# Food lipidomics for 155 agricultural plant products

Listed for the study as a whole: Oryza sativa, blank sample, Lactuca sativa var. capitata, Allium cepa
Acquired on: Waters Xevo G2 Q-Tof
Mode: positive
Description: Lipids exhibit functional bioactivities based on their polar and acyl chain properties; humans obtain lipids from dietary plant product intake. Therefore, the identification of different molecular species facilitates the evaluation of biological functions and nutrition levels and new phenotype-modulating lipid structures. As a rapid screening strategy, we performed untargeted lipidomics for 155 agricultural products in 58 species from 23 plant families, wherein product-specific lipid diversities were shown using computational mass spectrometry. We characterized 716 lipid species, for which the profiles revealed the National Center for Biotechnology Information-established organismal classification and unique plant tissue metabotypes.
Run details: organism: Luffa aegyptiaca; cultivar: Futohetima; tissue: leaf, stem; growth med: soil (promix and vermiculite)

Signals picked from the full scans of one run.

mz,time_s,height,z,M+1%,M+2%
1050.9168,516,4.3e2,-,-,-
756.5589,516,3.8e2,-,-,-
778.5371,516,3.4e2,-,-,-
836.7240,517,9.4e2,-,-,-
831.7320,517,8.9e2,-,-,-
692.6169,517,7.2e2,-,-,-
832.7203,517,6.0e2,-,-,-
712.4761,517,4.4e2,-,-,-
875.6263,517,3.2e2,-,-,-
954.8496,518,1.2e3,-,-,-
955.8276,518,9.4e2,-,-,-
1051.9076,518,6.8e2,-,-,-
158.1504,518,3.2e2,-,-,-
1016.8808,519,1.2e3,1,70,-
877.7841,519,1.2e3,-,-,-
991.8650,519,8.0e2,-,-,-
156.1415,519,3.3e2,-,-,-
923.5988,519,3.1e2,-,-,-
836.7715,520,1.5e3,-,-,-
994.8513,520,1.3e3,-,-,-
427.3765,520,4.9e2,-,-,-
125.1051,520,3.4e2,-,-,-
938.8104,521,1.2e3,-,-,-
930.8534,521,7.8e2,-,-,-
190.9543,521,5.7e2,-,-,-
959.8374,521,4.2e2,-,-,-
171.1456,521,3.3e2,-,-,-
1031.9251,521,3.3e2,-,-,-
151.1242,522,5.5e2,-,-,-
922.7163,522,3.2e2,-,-,-
693.4332,522,3.1e2,-,-,-
970.8497,522,1.0e3,1,83,53
907.7576,522,4.2e2,-,-,-
688.4911,523,1.5e3,-,-,-
921.7308,523,4.7e2,-,-,-
781.4652,523,4.1e2,-,-,-
139.1185,523,3.5e2,-,-,-
394.3510,523,3.2e2,-,-,-
711.6934,524,8.2e2,-,-,-
900.6933,524,6.9e2,1,58,-
732.6745,525,7.7e2,1,55,58
137.1060,525,6.5e2,-,-,-
712.4690,525,6.4e2,-,-,-
969.8629,525,6.0e2,-,-,-
1380.1979,525,3.9e2,-,-,-
895.5225,525,3.1e2,-,-,-
393.3526,525,1.6e3,-,-,-
922.7252,525,3.2e2,-,-,-
810.7604,525,3.2e2,-,-,-
147.9313,526,9.6e2,-,-,-
1021.8827,526,7.0e2,-,-,-
840.7555,526,4.4e2,-,-,-
951.8215,526,3.4e2,-,-,-
169.1336,527,1.6e3,-,-,-
930.8357,527,1.1e3,-,-,-
129.1061,527,7.3e2,-,-,-
714.5095,527,6.0e2,-,-,-
217.1964,527,5.2e2,-,-,-
867.8191,527,3.7e2,-,-,-
689.6107,527,3.6e2,-,-,-
1380.2381,527,6.9e2,1,35,-
970.8568,527,5.2e2,-,-,-
865.7695,527,4.7e2,-,-,-
940.8420,527,4.6e2,-,-,-
191.1812,527,4.6e2,-,-,-
1562.1529,527,4.0e2,-,-,-
1044.8669,527,3.8e2,-,-,-
1020.8725,527,1.3e3,-,-,-
1279.3342,527,6.8e2,-,-,-
679.6253,527,5.0e2,-,-,-
125.1110,527,5.0e2,-,-,-
1395.2679,527,3.9e2,-,-,-
893.5363,528,7.3e2,1,68,-
832.0555,528,5.9e2,-,-,-
678.6097,528,5.8e2,-,-,-
661.5989,528,3.1e2,-,-,-
780.5590,528,3.1e2,-,-,-
866.8118,528,1.2e3,-,-,-
1558.2081,528,1.1e3,1,84,-
747.6766,528,5.4e2,-,-,-
894.7510,528,4.3e2,-,-,-
139.1227,528,3.8e2,-,-,-
1318.3824,528,3.6e2,1,119,-
1379.2172,528,3.4e2,-,-,-
749.7041,528,3.1e2,-,-,-
863.7861,528,1.6e3,-,-,-
865.7918,528,1.1e3,-,-,-
732.6479,528,7.0e2,1,38,-
758.5618,528,5.8e2,-,-,-
867.8354,528,4.2e2,-,-,-
905.8243,528,4.2e2,-,-,-
191.1781,528,3.8e2,-,-,-
980.8583,528,3.5e2,-,-,-
156.1379,528,3.2e2,-,-,-
674.5896,529,1.4e3,-,-,-
966.8381,529,8.7e2,-,-,-
893.5498,529,8.3e2,1,76,-
865.8030,529,7.8e2,-,-,-
832.5517,529,6.9e2,-,-,-
853.7924,529,6.2e2,-,-,-
880.8053,529,4.9e2,-,-,-
1563.1714,529,4.0e2,-,-,-
1280.3771,529,3.8e2,-,-,-
748.7034,529,3.7e2,-,-,-
155.1125,529,3.2e2,-,-,-
872.5738,529,1.3e3,1,38,-
1557.2116,529,1.2e3,-,-,-
833.0642,529,9.2e2,-,-,-
956.8478,529,8.1e2,-,-,-
427.3757,529,7.9e2,-,-,-
1280.3502,529,6.6e2,-,-,-
718.6529,529,6.5e2,-,-,-
829.7314,529,3.5e2,-,-,-
834.0511,529,3.4e2,-,-,-
716.5210,529,3.3e2,-,-,-
695.4556,529,3.1e2,-,-,-
866.8318,529,1.0e3,-,-,-
1276.3573,529,8.8e2,-,-,-
190.9573,529,6.7e2,-,-,-
1005.8357,529,6.4e2,-,-,-
129.1024,529,5.4e2,-,-,-
747.5991,529,4.6e2,-,-,-
396.3686,529,4.4e2,-,-,-
746.6872,529,3.7e2,-,-,-
167.0351,529,3.3e2,-,-,-
871.7311,529,3.2e2,-,-,-
1277.3540,530,1.4e3,-,-,-
866.7996,530,1.0e3,-,-,-
128.1079,530,7.3e2,-,-,-
1557.2507,530,5.1e2,-,-,-
833.0374,530,8.1e2,-,-,-
780.5433,530,7.2e2,-,-,-
954.8564,530,5.9e2,-,-,-
1281.3371,530,4.7e2,-,-,-
690.4823,530,4.0e2,-,-,-
1042.9017,530,3.6e2,-,-,-
917.8524,530,3.4e2,-,-,-
873.5697,530,3.2e2,-,-,-
391.2831,531,1.4e3,-,-,-
147.9327,531,1.1e3,-,-,-
955.8429,531,7.8e2,-,-,-
932.7595,531,6.1e2,-,-,-
864.8045,531,5.1e2,-,-,-
693.4433,531,4.5e2,-,-,-
183.1517,531,3.9e2,-,-,-
535.4343,531,3.4e2,-,-,-
893.8167,531,1.2e3,-,-,-
395.3646,531,1.1e3,-,-,-
919.7831,531,4.7e2,-,-,-
1007.8493,531,4.3e2,-,-,-
992.8459,531,3.4e2,-,-,-
712.4878,532,5.9e2,-,-,-
171.1532,532,3.1e2,-,-,-
965.8047,532,1.5e3,-,-,-
1064.9061,532,9.0e2,-,-,-
969.8476,532,8.3e2,-,-,-
855.7137,532,4.1e2,-,-,-
921.8373,532,4.0e2,-,-,-
700.6622,533,1.5e3,1,45,-
920.8209,533,6.7e2,-,-,-
749.6210,533,6.2e2,1,59,-
893.5338,533,6.1e2,-,-,-
894.8264,533,5.4e2,-,-,-
705.6494,533,4.2e2,-,-,-
872.5347,534,8.8e2,-,-,-
217.1961,534,7.3e2,-,-,-
853.8096,534,6.6e2,-,-,-
906.8297,534,6.1e2,-,-,-
897.7096,534,5.1e2,-,-,-
952.8582,534,3.6e2,-,-,-
882.7602,535,8.2e2,-,-,-
128.1100,535,7.8e2,-,-,-
151.1278,535,6.6e2,-,-,-
1216.3805,535,5.6e2,-,-,-
191.1811,535,5.2e2,-,-,-
711.6029,535,4.9e2,-,-,-
956.8590,535,1.1e3,-,-,-
920.8469,535,1.1e3,-,-,-
690.5233,535,6.8e2,-,-,-
748.7082,535,3.1e2,-,-,-
410.3849,536,1.5e3,-,-,-
691.5149,536,4.5e2,-,-,-
879.6042,536,4.2e2,-,-,-
114.0954,536,4.2e2,-,-,-
893.8018,536,3.9e2,-,-,-
880.7981,536,3.2e2,-,-,-
992.8814,536,9.5e2,-,-,-
897.7353,536,5.0e2,-,-,-
538.4547,536,3.5e2,-,-,-
916.8364,537,1.3e3,-,-,-
947.8498,537,8.5e2,-,-,-
748.6788,537,7.9e2,-,-,-
932.8532,537,7.1e2,-,-,-
952.8069,537,3.5e2,-,-,-
948.8345,537,3.4e2,-,-,-
957.8969,537,3.1e2,-,-,-
871.5795,538,1.6e3,1,53,20
941.8104,538,4.3e2,-,-,-
718.6461,539,1.0e3,1,47,-
183.1511,539,5.1e2,-,-,-
